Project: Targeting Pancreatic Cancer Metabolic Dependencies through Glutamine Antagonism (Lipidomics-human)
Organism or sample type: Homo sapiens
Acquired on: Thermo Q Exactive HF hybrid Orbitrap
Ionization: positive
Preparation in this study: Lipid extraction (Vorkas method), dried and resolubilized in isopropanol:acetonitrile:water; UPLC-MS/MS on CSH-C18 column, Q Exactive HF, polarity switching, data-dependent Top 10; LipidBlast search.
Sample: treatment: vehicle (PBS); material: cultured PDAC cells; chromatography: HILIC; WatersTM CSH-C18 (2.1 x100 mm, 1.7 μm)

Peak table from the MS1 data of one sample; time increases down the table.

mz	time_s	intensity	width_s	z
255.029	788	3.4e4	16	-
126.034	788	3.3e4	44	-
77.752	789	2.2e4	15	-
874.610	789	2.1e4	54	-
756.281	792	2.2e4	23	-
212.150	793	3.8e4	11	-
203.275	793	3.6e4	10	-
121.527	793	2.4e4	14	-
145.014	793	1.9e4	20	-
874.325	796	2.8e4	31	-
77.774	796	2.3e4	12	-
212.039	797	4.1e4	31	-
205.082	797	4.1e4	15	-
203.171	797	4.0e4	31	-
232.141	797	3.9e4	22	-
302.048	797	1.8e4	32	-
146.165	799	1.4e5	237	-
121.483	800	2.6e4	11	-
874.038	800	2.5e4	12	-
85.089	800	2.2e4	30	-
77.751	800	2.2e4	12	-
121.504	800	1.9e4	30	-
259.010	801	1.4e5	22	1
422.035	801	9.5e4	15	1
584.088	801	9.3e4	14	1
187.070	801	4.9e4	19	-
589.044	801	4.1e4	15	-
212.040	801	3.7e4	18	-
203.172	801	3.5e4	18	-
134.027	801	3.3e4	16	-
244.067	801	2.4e4	18	-
224.967	801	1.9e4	42	-
245.057	803	1.7e5	18	1
301.071	803	1.6e5	18	-
383.116	803	1.2e5	14	1
421.062	803	4.9e4	14	-
262.151	803	3.7e4	14	-
219.027	803	2.9e4	16	-
93.603	803	2.6e4	16	-
281.030	803	2.6e4	14	-
284.988	803	2.4e4	18	-
267.064	803	2.2e4	19	-
225.035	803	2.1e4	15	-
437.027	803	1.9e4	12	-
204.134	803	1.9e4	16	-
198.098	804	6.5e4	15	-
88.022	804	6.2e4	19	-
290.076	804	2.7e4	8	-
221.046	804	2.0e4	10	-
193.095	806	6.1e4	18	-
121.482	806	2.5e4	7	-
219.017	806	2.2e4	19	-
287.064	807	7.4e4	40	-
212.152	807	3.8e4	27	-
203.106	807	3.7e4	15	-
77.774	807	1.8e4	7	-
300.036	808	7.8e4	21	-
178.059	808	6.1e4	22	-
261.047	808	2.3e4	19	-
77.752	808	2.2e4	8	-
121.485	810	2.6e4	18	-
280.992	811	5.1e4	23	-
77.775	812	2.4e4	21	-
191.067	814	3.7e4	15	-
77.775	815	2.2e4	15	-
364.065	815	2.0e4	21	-
101.108	817	8.1e4	25	-
121.529	819	2.5e4	29	-
144.951	819	1.9e4	38	-
427.095	821	5.7e4	21	-
134.045	821	2.1e4	14	-
121.528	822	2.7e4	12	-
130.933	826	8.8e4	71	-
431.102	826	5.0e4	19	-
77.753	828	2.2e4	25	-
397.096	829	2.5e4	12	-
277.103	829	2.3e4	15	-
243.072	829	2.1e4	12	-
327.079	830	5.3e4	12	1
84.045	830	4.7e4	18	-
350.155	832	8.8e4	12	1
359.240	832	2.9e4	50	-
168.069	832	2.7e4	61	-
139.048	832	2.3e4	71	-
145.014	832	2.2e4	57	-
508.002	833	5.9e4	57	1
203.276	833	3.4e4	19	-
87.092	834	8.4e4	49	-
99.092	834	6.5e4	56	-
204.221	834	3.8e4	132	-
94.066	836	1.3e5	122	-
97.077	836	7.9e4	56	-
74.072	836	5.3e4	51	-
121.486	836	2.6e4	19	-
77.776	837	2.2e4	16	-
137.984	839	1.4e5	56	-
199.076	839	2.8e4	32	-
121.530	839	2.7e4	11	-
77.754	839	2.1e4	17	-
121.507	839	1.9e4	25	-
